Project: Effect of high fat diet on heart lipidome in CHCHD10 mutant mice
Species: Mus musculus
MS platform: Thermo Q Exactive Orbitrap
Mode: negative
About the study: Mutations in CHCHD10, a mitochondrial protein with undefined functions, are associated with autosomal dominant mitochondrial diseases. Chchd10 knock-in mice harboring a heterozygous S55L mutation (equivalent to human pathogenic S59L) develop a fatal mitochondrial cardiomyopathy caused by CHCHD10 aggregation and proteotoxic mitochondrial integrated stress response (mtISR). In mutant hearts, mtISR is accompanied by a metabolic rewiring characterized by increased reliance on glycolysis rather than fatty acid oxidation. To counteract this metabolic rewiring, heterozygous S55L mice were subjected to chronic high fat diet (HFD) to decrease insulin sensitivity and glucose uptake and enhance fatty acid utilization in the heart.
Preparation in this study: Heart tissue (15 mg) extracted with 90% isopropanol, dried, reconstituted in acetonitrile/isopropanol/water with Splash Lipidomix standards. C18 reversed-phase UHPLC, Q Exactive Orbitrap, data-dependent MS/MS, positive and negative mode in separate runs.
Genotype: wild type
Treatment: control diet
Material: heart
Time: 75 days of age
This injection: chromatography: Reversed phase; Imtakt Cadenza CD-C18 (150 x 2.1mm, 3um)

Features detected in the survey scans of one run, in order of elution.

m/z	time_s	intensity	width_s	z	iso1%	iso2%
1516.011	1058	6.2e5	9	1	98	52
787.595	1058	4.7e5	10	1	58	-
938.543	1058	2.3e5	8	-	-	-
297.152	1058	2.2e5	10	-	-	-
1510.025	1058	2.0e5	9	1	112	-
473.282	1058	1.8e5	14	-	-	-
1250.784	1058	1.7e5	9	-	-	-
830.477	1059	4.7e5	14	-	-	-
747.059	1059	4.2e5	10	1	55	-
846.437	1059	3.2e5	9	1	64	-
1554.088	1059	2.6e5	13	-	-	-
1512.045	1060	4.8e5	13	1	141	-
933.447	1060	4.8e5	9	1	46	-
634.881	1060	2.6e5	7	-	-	-
882.488	1060	2.4e5	16	-	-	-
327.233	1060	2.1e5	10	-	-	-
570.466	1060	9.6e4	11	-	-	-
876.473	1061	5.4e5	14	1	52	-
933.600	1061	4.8e5	11	1	44	-
325.184	1061	3.9e5	46	-	-	-
1249.780	1061	3.0e5	7	-	-	-
1552.067	1061	2.4e5	8	-	-	-
858.524	1061	2.2e5	11	-	-	-
808.511	1061	2.0e5	11	-	-	-
232.364	1061	1.1e5	11	-	-	-
231.502	1061	6.0e4	9	-	-	-
1562.067	1062	2.4e5	8	-	-	-
232.369	1062	1.1e5	11	-	-	-
311.169	1063	4.5e5	24	-	-	-
481.332	1063	9.2e4	13	-	-	-
1542.027	1065	4.1e5	8	1	100	43
902.486	1065	3.9e5	8	1	45	-
293.176	1066	4.7e5	29	1	24	-
339.200	1066	2.9e5	32	-	-	-
820.550	1066	1.8e5	6	-	-	-
602.891	1066	8.7e4	17	-	-	-
211.825	1066	7.4e4	8	-	-	-
211.820	1066	6.9e4	6	-	-	-
1514.060	1067	6.5e5	13	1	80	-
1540.114	1067	3.1e5	6	1	122	-
959.616	1067	3.1e5	6	-	-	-
856.492	1067	2.8e5	9	-	-	-
959.461	1067	2.4e5	7	-	-	-
1561.068	1067	1.8e5	8	-	-	-
236.105	1067	1.4e5	14	-	-	-
265.148	1067	7.7e4	7	-	-	-
952.590	1068	5.3e5	7	1	65	-
752.524	1068	2.7e5	21	-	-	-
876.572	1069	1.7e5	8	-	-	-
735.518	1069	1.6e5	5	-	-	-
842.592	1070	6.3e5	10	1	49	-
823.551	1070	5.1e5	9	1	60	-
1558.111	1070	1.6e5	6	-	-	-
794.571	1071	3.5e5	5	-	-	-
875.564	1071	1.9e5	8	-	-	-
650.949	1071	6.6e4	6	-	-	-
1008.551	1073	4.3e5	14	-	-	-
864.612	1073	4.3e5	9	1	50	-
1565.961	1074	3.3e5	28	-	-	-
779.563	1074	2.6e5	7	-	-	-
219.901	1075	6.9e5	13	-	-	-
879.291	1075	5.5e5	8	1	52	-
1265.982	1075	5.1e5	621	-	-	-
930.561	1075	4.5e5	13	1	45	-
921.599	1075	3.2e5	15	-	-	-
219.776	1075	2.5e5	13	-	-	-
219.400	1075	8.4e4	8	-	-	-
877.918	1076	5.8e5	8	1	49	-
962.555	1077	4.4e5	18	-	-	-
924.586	1077	2.9e5	13	-	-	-
1575.121	1077	2.2e5	13	-	-	-
949.588	1079	2.6e5	13	-	-	-
897.589	1081	4.7e5	20	-	-	-
832.513	1081	3.3e5	11	1	58	-
764.596	1081	2.1e5	6	-	-	-
742.531	1082	3.0e5	9	-	-	-
824.582	1083	2.6e5	8	-	-	-
673.481	1083	2.6e5	13	-	-	-
1539.063	1083	1.6e5	8	1	103	-
1221.783	1083	1.4e5	6	-	-	-
815.503	1083	1.1e5	6	-	-	-
824.545	1083	8.0e4	8	-	-	-
777.540	1084	3.2e5	7	-	-	-
963.558	1084	2.6e5	17	-	-	-
1501.097	1084	2.3e5	6	1	78	-
236.105	1084	1.1e5	9	-	-	-
898.590	1084	1.1e5	5	-	-	-
640.625	1084	1.1e5	6	-	-	-
841.521	1084	9.8e4	8	-	-	-
1488.045	1085	1.4e5	5	-	-	-
699.496	1085	1.3e5	8	-	-	-
853.537	1085	1.3e5	9	-	-	-
695.996	1085	9.7e4	6	-	-	-
936.554	1085	8.8e4	5	-	-	-
1514.055	1086	3.8e5	7	1	107	50
904.568	1086	1.8e5	7	1	59	-
909.599	1086	1.2e5	6	-	-	-
763.542	1086	8.9e4	9	-	-	-
311.169	1088	2.6e5	17	-	-	-
850.598	1088	2.4e5	8	-	-	-
